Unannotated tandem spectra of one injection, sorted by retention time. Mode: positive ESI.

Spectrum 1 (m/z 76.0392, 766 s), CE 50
43.2443 584
76.0394 999

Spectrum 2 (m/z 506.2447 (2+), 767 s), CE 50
133.0616 139
164.4115 117
228.4249 999
818.9241 129
850.1825 121

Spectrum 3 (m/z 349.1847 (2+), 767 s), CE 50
104.7122 50
111.4446 46
127.0870 65
206.6775 52
228.3938 172
228.4256 999

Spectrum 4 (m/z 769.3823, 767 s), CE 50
84.0808 744
127.0866 999
147.1125 431
155.0819 543
244.1651 506
301.1886 537
469.2742 455
526.3007 597
570.1765 341
597.3325 964
769.3873 738

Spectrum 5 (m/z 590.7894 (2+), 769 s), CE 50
228.4174 999
316.6647 63
462.3615 69
498.1180 65
513.2051 61
564.9370 75
597.6957 63
635.1073 61
678.4929 58
868.4171 63

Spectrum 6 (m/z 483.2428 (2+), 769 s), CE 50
127.0865 130
137.8197 133
141.1023 134
176.5572 132
228.4091 999
228.4397 288
301.6230 145
653.3340 197
724.3807 247
885.5385 136
946.2359 143

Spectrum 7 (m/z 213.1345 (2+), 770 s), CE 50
56.0496 32
60.0555 98
70.0651 211
83.0603 204
86.0963 302
93.0447 132
110.0712 999
116.0709 65
130.0976 32
156.1134 30
158.0929 34
175.1190 185
288.2023 98

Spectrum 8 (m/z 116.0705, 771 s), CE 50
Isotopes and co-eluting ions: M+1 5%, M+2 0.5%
70.0650 999
116.0705 209

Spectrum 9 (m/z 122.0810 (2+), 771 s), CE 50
56.0494 837
57.0334 412
69.0334 51
70.0649 91
74.0598 53
84.0806 69
87.0439 49
104.0705 909
122.0810 999
228.4174 181

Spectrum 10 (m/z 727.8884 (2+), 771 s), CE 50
171.0754 88
190.1400 74
228.4176 999
361.9420 72
479.8188 75
727.8859 308

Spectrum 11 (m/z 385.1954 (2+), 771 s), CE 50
84.0806 593
126.0281 387
137.8176 437
228.4073 999
228.4366 824
258.2211 415
281.6149 404
357.3087 428
419.2733 399
427.7355 414
498.0852 422
526.2935 769
576.4236 442

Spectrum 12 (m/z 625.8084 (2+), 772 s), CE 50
136.0421 204
155.0811 149
164.5814 150
174.6348 154
183.0290 135
219.7200 175
228.4088 999
878.4528 198

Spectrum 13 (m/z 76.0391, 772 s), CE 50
62.0161 548
76.0392 999

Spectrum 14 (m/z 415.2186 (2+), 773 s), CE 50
211.6624 123
228.4175 999
564.4119 159

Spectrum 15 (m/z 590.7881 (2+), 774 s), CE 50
127.0869 92
222.4773 96
228.4172 999
239.8750 82
325.4797 97
372.0856 72
514.9705 80
762.8898 88
779.8925 87

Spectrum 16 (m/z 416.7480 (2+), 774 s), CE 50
94.4498 149
129.1023 232
134.4697 152
173.1289 722
228.4182 999
632.3632 265
796.3780 210

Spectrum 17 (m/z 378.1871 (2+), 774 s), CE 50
84.0809 148
99.7973 73
217.1180 586
228.4175 999

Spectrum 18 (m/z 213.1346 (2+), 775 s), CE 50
60.0556 74
70.0650 290
72.0808 44
83.0603 157
86.0963 285
93.0446 101
110.0712 999
111.0751 43
116.0704 83
130.0974 33
156.1121 43
158.0926 35
175.1190 163
228.4179 235
271.1769 32
288.2026 141

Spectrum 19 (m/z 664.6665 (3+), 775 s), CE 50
152.0824 155
171.0770 180
228.4257 999
664.6692 153
797.6426 137

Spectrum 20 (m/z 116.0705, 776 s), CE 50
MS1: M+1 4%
70.0650 999
116.0705 230

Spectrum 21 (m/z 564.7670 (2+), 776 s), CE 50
171.0768 112
186.1623 85
187.1087 143
215.0660 85
223.1236 98
228.4107 999
285.8929 94
331.0913 103
676.7555 95
982.5507 78

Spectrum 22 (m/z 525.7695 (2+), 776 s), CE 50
129.1033 164
140.1580 149
153.0683 121
209.9797 141
228.4219 999
334.9903 129
807.3760 168

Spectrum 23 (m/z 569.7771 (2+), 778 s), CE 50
127.0868 184
131.6439 130
134.8692 133
137.7053 122
143.0810 149
155.0819 174
160.3340 127
175.5570 142
220.8776 147
228.4045 999
228.4364 528
335.7628 114
368.9513 123

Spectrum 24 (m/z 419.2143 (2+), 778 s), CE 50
127.0871 370
200.9318 220
228.3997 527
228.4311 999
232.4507 216
683.3481 400

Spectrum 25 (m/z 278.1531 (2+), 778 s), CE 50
84.0807 999
129.1025 65
147.1126 44
228.4173 89

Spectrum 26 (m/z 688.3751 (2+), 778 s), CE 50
176.7799 305
183.1510 360
228.3985 611
228.4286 999
398.9001 334
418.7445 353
539.5677 291
603.3293 814
606.4860 326
673.6285 363
688.3690 750
751.3901 461
861.1117 357

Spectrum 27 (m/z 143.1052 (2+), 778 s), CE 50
55.0543 351
65.0602 417
67.7003 197
70.0651 965
78.5658 515
92.5633 999
105.8473 189
112.0871 614
134.5922 438
155.0812 243
168.5248 183
173.5194 172
185.2265 167
228.4180 365
273.0194 175

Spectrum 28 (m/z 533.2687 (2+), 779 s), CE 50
118.7328 134
125.8606 135
191.9759 139
207.3837 129
228.4113 999
286.7258 147
384.6982 129

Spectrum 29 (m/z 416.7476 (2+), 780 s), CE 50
135.1764 76
228.4175 999
370.5302 81

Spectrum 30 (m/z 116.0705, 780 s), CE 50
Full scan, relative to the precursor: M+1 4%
70.0650 999
116.0705 217

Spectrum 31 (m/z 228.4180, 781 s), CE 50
70.0650 999
84.0808 157
142.1728 110
211.1434 207

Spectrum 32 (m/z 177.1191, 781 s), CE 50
60.0555 389
61.0527 44
61.0589 43
70.0650 999
71.0683 313
72.0718 138
72.0808 39
117.0741 37
118.0749 154
130.0976 37
132.1027 41
160.0970 42

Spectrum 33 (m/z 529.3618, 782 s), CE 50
59.1801 120
70.0650 174
77.8251 137
90.6708 122
120.4726 125
128.6481 107
181.1379 159
228.4178 999
235.7432 111

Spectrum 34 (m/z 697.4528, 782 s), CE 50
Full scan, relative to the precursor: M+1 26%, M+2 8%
78.7689 147
121.0409 176
124.3186 167
136.5232 171
175.1190 499
200.0876 178
228.4025 999
228.4352 796
295.6188 213
317.5132 199

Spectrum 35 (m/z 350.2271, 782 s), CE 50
53.9452 261
60.0556 645
70.0651 948
71.0684 486
103.0559 280
117.0749 351
175.1187 999
176.1224 746

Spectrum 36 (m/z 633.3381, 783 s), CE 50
70.0650 947
86.0962 276
228.4178 999
405.2213 158

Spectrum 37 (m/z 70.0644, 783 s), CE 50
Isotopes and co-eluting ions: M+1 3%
43.0542 11
68.0494 8
70.0650 999

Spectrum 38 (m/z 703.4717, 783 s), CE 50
88.7363 137
209.3711 132
228.4175 999

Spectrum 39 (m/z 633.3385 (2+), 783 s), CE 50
148.4319 137
228.4112 999
228.4435 230
344.9349 132
355.1677 141
405.2251 287
731.0243 142

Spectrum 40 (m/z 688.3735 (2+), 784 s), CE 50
214.8638 309
215.5810 274
218.2080 237
223.0017 217
228.3924 999
228.4471 840
228.4899 234
251.0068 252
324.5036 265

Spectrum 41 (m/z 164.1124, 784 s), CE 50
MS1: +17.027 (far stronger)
74.0786 999
98.9309 311
117.1037 515
164.1130 794

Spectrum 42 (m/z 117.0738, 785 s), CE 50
70.0650 283
71.0683 999
117.0745 211

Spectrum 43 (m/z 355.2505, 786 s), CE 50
59.5264 253
63.3039 296
64.0912 258
74.4330 264
81.7536 260
110.9149 304
173.1168 283
228.4002 663
228.4326 999

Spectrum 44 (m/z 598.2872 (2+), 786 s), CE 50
143.0819 321
171.0773 442
228.4059 999
228.4363 410
654.5009 232
688.9023 265
758.3455 311
766.5023 271
1051.3867 275

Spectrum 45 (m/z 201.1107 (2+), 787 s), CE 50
50.7944 40
60.0556 51
70.0650 999
72.0806 42
74.1617 38
84.0440 84
116.0705 70
175.1184 95
228.3958 92
228.4278 379
304.1621 44

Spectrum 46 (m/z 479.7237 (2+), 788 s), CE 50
106.0499 98
127.7770 76
128.2163 89
215.8797 82
215.9064 89
228.4174 999
235.7611 75
274.6523 81
350.9324 73
782.3662 105

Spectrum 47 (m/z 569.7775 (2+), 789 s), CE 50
126.6928 106
129.1020 167
143.0821 130
143.7519 119
155.0815 89
171.0760 198
200.7275 86
228.4020 999
228.4347 825
244.1270 112
372.2277 131
396.6252 109
401.9781 95
628.2676 154

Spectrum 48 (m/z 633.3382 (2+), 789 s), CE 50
141.0829 178
199.0387 195
228.4020 999
228.4343 791
405.2267 245
475.3196 191
633.3374 454
1220.4211 216

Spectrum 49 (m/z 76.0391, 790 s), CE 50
59.0678 641
76.0395 999

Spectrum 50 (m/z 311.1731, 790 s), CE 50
56.0493 38
84.0807 999
85.0839 467
129.1021 45

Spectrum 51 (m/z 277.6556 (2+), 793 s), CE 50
65.6911 47
67.4326 44
70.0651 270
84.0443 84
84.0809 144
98.6715 49
139.0865 147
167.0822 137
209.0926 80
228.4174 999
272.1715 47

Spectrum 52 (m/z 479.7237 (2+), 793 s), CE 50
115.9386 229
145.1441 243
153.0908 249
163.0936 195
173.7905 209
182.4571 210
228.3993 572
228.4308 999
266.7394 259

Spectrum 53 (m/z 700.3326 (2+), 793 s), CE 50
189.2622 118
228.3951 268
228.4258 999
309.1582 117
340.4479 132
508.2451 127
540.7377 128
652.0573 136

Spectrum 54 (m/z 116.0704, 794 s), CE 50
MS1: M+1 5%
70.0650 999
116.0705 210

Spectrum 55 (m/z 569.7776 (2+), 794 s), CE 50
118.9556 361
127.0870 681
130.0875 387
143.0814 681
147.1120 439
155.0807 494
171.0768 743
228.4265 926
283.8226 309
357.1426 377
372.2256 999
378.0324 316
457.2221 462
477.2747 363
895.3919 410
913.4297 611
1131.9366 372

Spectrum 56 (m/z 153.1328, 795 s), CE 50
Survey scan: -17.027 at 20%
89.0975 999
136.1064 120

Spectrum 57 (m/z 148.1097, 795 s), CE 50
84.0807 302
85.0839 999
131.0897 205

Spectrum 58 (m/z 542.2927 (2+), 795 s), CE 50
127.0870 270
129.1021 266
130.0859 117
143.0821 190
147.1128 246
171.0774 180
226.1548 127
228.3709 150
228.4184 665
244.1653 456
277.6243 90
301.1893 155
414.2359 999
542.2949 495

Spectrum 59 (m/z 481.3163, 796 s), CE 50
137.9822 318
146.9313 388
225.1274 999
226.0997 317

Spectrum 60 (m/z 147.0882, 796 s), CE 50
84.0807 999
130.0862 185

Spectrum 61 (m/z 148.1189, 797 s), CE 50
84.0806 309
85.0839 999
131.0898 227

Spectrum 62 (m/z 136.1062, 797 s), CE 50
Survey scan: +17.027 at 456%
89.0974 999
136.1063 204

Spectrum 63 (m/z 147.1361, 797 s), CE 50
84.0807 999
130.0862 206

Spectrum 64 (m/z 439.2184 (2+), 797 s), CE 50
102.0550 85
119.0492 131
129.1024 245
130.0863 334
136.0756 999
147.1127 309
191.5398 32
202.0869 32
228.4268 149
240.1364 52
258.1450 174
265.1175 159
276.1550 86
293.1147 47
342.4061 37
403.1964 32
439.2191 63
769.1745 34

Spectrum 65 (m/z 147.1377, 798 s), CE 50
84.0807 999
130.0862 187

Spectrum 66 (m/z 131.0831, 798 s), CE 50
84.0807 227
85.0840 999

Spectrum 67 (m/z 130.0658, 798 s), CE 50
84.0807 999

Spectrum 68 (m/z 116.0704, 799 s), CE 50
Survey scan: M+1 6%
70.0650 999
116.0705 200

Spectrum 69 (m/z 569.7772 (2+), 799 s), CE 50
228.4174 999
243.0301 51
264.7676 42
553.2062 48

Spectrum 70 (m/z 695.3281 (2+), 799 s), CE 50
156.8816 260
182.7238 322
202.1279 290
228.4295 848
454.8624 284
582.3002 329
695.3298 999
733.9731 290
824.2471 331
1157.9144 423

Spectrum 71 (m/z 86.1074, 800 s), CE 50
41.0384 253
69.0698 999

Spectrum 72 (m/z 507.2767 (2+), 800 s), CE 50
126.3294 157
143.1182 561
217.0027 152
217.4754 149
228.4008 922
228.4330 999
359.6470 150
413.7090 251
422.2248 239
507.2769 540
525.6083 187
826.4164 311

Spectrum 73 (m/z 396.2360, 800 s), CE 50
70.0650 696
84.0807 999
120.0813 145
158.1114 83

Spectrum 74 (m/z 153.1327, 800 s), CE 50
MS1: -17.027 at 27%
89.0974 999
136.1062 142

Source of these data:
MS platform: Thermo Orbitrap Exploris 240
Run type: pooled QC
Sample: material: Bacterial cells
Dataset: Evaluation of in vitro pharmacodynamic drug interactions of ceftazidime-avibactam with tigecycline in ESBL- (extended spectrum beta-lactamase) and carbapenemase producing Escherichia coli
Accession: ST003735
